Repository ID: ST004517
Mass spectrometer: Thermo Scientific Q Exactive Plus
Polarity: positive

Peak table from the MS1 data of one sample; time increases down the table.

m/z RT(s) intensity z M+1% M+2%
347.2426 657 8.2e5 - - -
527.5229 657 7.9e5 - - -
671.9220 657 7.8e5 2 129 -
524.5192 657 7.6e5 - - -
531.1292 657 7.6e5 1 25 107
527.9245 657 7.4e5 - - -
534.3338 657 7.3e5 - - -
526.5304 657 6.7e5 - - -
679.0856 657 6.4e5 3 121 -
530.9284 657 6.4e5 - - -
537.7391 657 6.3e5 - - -
653.6549 657 6.3e5 2 44 -
531.3299 657 6.3e5 - - -
534.7355 657 6.2e5 1 41 -
655.1463 657 6.1e5 - - -
337.2218 657 6.1e5 1 16 -
667.9164 657 6.0e5 - - -
663.6599 657 5.6e5 - - -
526.3304 657 5.4e5 - - -
541.9467 657 5.4e5 - - -
294.1545 657 5.3e5 - - -
653.4038 657 5.0e5 2 89 -
678.3723 657 4.8e5 2 69 -
659.4030 657 4.5e5 2 53 -
514.5752 657 4.5e5 - - -
524.7201 657 4.5e5 - - -
629.3609 658 1.1e6 1 24 -
589.3013 658 8.7e5 - - -
550.1500 658 2.9e6 - - -
550.3507 658 2.1e6 - - -
549.9495 658 2.1e6 - - -
550.5511 658 1.2e6 - - -
543.3394 658 9.5e5 - - -
537.3525 658 9.5e5 - - -
546.7452 658 9.0e5 - - -
683.1791 658 8.9e5 - - -
539.9341 658 7.6e5 - - -
546.9454 658 7.5e5 - - -
536.7295 658 7.3e5 - - -
536.5289 658 7.3e5 - - -
543.1390 658 7.0e5 - - -
532.9228 658 7.0e5 - - -
546.5441 658 6.7e5 - - -
543.5399 658 6.1e5 - - -
682.9285 658 5.8e5 2 113 -
539.7336 658 5.6e5 - - -
535.1352 658 5.6e5 - - -
693.7608 658 5.1e5 3 95 -
540.1349 658 4.9e5 - - -
547.1466 658 4.7e5 - - -
550.7519 658 4.6e5 - - -
536.9302 658 4.4e5 - - -
525.0802 659 1.6e6 - - -
524.8295 659 1.4e6 2 63 -
535.3360 659 7.9e5 - - -
533.3243 659 6.3e5 - - -
708.8998 659 5.9e5 2 74 -
484.2865 659 5.8e5 3 65 -
535.5366 659 5.6e5 - - -
440.2608 659 5.3e5 3 62 -
664.6614 659 5.3e5 2 46 -
717.4130 660 1.9e6 2 70 -
555.5507 660 9.5e5 - - -
552.1450 660 8.1e5 - - -
555.7514 660 7.8e5 - - -
548.7397 660 7.7e5 - - -
555.3498 660 7.3e5 - - -
548.5388 660 6.1e5 - - -
542.3307 660 4.6e5 - - -
551.9443 660 4.6e5 - - -
545.7356 660 4.4e5 - - -
558.9558 661 2.4e6 - - -
559.1564 661 1.8e6 - - -
558.7552 661 1.6e6 - - -
536.0869 661 1.5e6 - - -
544.1410 661 1.1e6 - - -
559.3568 661 1.0e6 - - -
545.3342 661 9.8e5 1 22 -
541.9291 661 8.5e5 1 27 -
545.1334 661 7.7e5 1 41 -
542.1298 661 7.6e5 - - -
543.9404 661 7.2e5 - - -
545.5349 661 7.0e5 - - -
548.9402 661 6.6e5 - - -
552.3461 661 6.5e5 1 56 106
544.3422 661 6.2e5 - - -
694.1859 661 5.9e5 - - -
541.7283 661 5.5e5 1 47 -
110.0200 662 1.5e6 - - -
535.8360 662 1.4e6 2 58 -
564.3559 662 8.8e5 - - -
202.2164 662 8.5e5 - - -
552.7455 662 5.9e5 - - -
564.1550 662 5.8e5 - - -
557.7458 662 5.7e5 - - -
531.8304 662 4.9e5 - - -
567.7610 662 2.1e6 - - -
567.9615 662 1.7e6 - - -
303.0862 662 1.7e6 1 17 -
567.5603 662 1.6e6 - - -
739.4260 662 1.5e6 2 78 -
498.9621 662 1.4e6 3 70 -
568.1623 662 1.1e6 - - -
554.1396 662 9.9e5 - - -
557.5451 662 8.7e5 - - -
552.9462 662 8.3e5 - - -
550.7340 662 8.1e5 - - -
553.9388 662 8.1e5 - - -
550.9349 662 7.6e5 - - -
560.9504 662 7.5e5 - - -
550.5334 662 7.3e5 - - -
564.5565 662 6.8e5 - - -
561.1509 662 6.4e5 - - -
560.7499 662 6.2e5 - - -
553.1471 662 6.1e5 - - -
557.3446 662 5.8e5 - - -
487.6105 662 5.0e5 3 66 -
730.9128 662 5.0e5 2 66 -
551.1356 662 4.9e5 - - -
493.2865 662 4.8e5 3 78 -
554.5412 662 4.5e5 - - -
705.1927 662 4.4e5 2 47 -
546.8421 663 1.6e6 2 60 -
547.0930 663 1.5e6 - - -
573.1606 663 8.3e5 - - -
454.9361 663 7.6e5 3 68 -
538.3298 663 4.5e5 - - -
547.5946 663 4.5e5 3 74 -
702.3895 663 4.5e5 2 64 -
576.5660 664 2.4e6 - - -
576.7666 664 2.1e6 - - -
576.3653 664 1.8e6 - - -
389.2681 664 1.5e6 1 31 -
442.3157 664 1.4e6 - - -
576.9675 664 1.2e6 - - -
562.9447 664 9.3e5 - - -
559.7402 664 8.3e5 - - -
566.3499 664 8.1e5 1 58 -
559.5393 664 8.0e5 - - -
563.1456 664 7.9e5 - - -
562.7429 664 7.1e5 - - -
569.7555 664 7.1e5 - - -
572.9597 664 6.8e5 - - -
566.1493 664 6.6e5 - - -
573.3618 664 6.3e5 - - -
569.9561 664 6.1e5 - - -
566.5507 664 5.6e5 - - -
573.5615 664 5.3e5 - - -
563.3467 664 5.0e5 - - -
559.3385 664 4.7e5 - - -
585.5716 665 3.3e6 - - -
585.1705 665 2.3e6 - - -
561.7516 665 1.5e6 - - -
673.3871 665 1.1e6 2 63 -
561.9524 665 1.0e6 - - -
571.9503 665 1.0e6 - - -
561.5511 665 9.3e5 - - -
502.2857 665 8.1e5 3 79 -
528.5751 665 5.0e5 - - -
578.9620 665 4.7e5 - - -
567.1516 665 4.4e5 - - -
585.3709 666 3.5e6 - - -
557.8490 666 2.8e6 2 64 -
513.6373 666 2.7e6 3 68 -
589.3012 666 2.6e6 1 31 -
558.0996 666 2.3e6 - - -
761.4387 666 2.0e6 2 83 -
570.5569 666 2.0e6 - - -
585.7725 666 1.8e6 - - -
571.7501 666 1.7e6 - - -
581.9655 666 1.4e6 - - -
568.3446 666 1.4e6 - - -
575.3556 666 1.3e6 - - -
578.5603 666 1.3e6 - - -
582.1664 666 1.2e6 - - -
570.3562 666 1.0e6 - - -
466.1964 666 1.0e6 - - -
582.3671 666 9.9e5 - - -
570.7572 666 9.6e5 - - -
574.9548 666 9.6e5 1 56 96
568.1436 666 9.5e5 1 59 -
553.5926 666 9.3e5 2 64 -
575.1550 666 8.8e5 - - -
578.7607 666 8.4e5 - - -
244.1906 666 8.4e5 - - -
570.9586 666 8.3e5 - - -
571.5481 666 8.3e5 1 58 -
507.9620 666 8.2e5 3 77 -
568.5447 666 7.9e5 1 59 -
572.1510 666 7.7e5 - - -
467.2535 666 7.0e5 - - -
558.6010 666 6.9e5 - - -
752.9259 666 6.7e5 2 91 -
226.1800 666 6.7e5 - - -
708.6872 666 6.6e5 - - -
539.3298 666 6.0e5 2 97 -
568.9469 666 5.6e5 - - -
496.6109 666 5.5e5 - - -
527.3226 666 5.3e5 - - -
727.4566 666 5.2e5 - - -
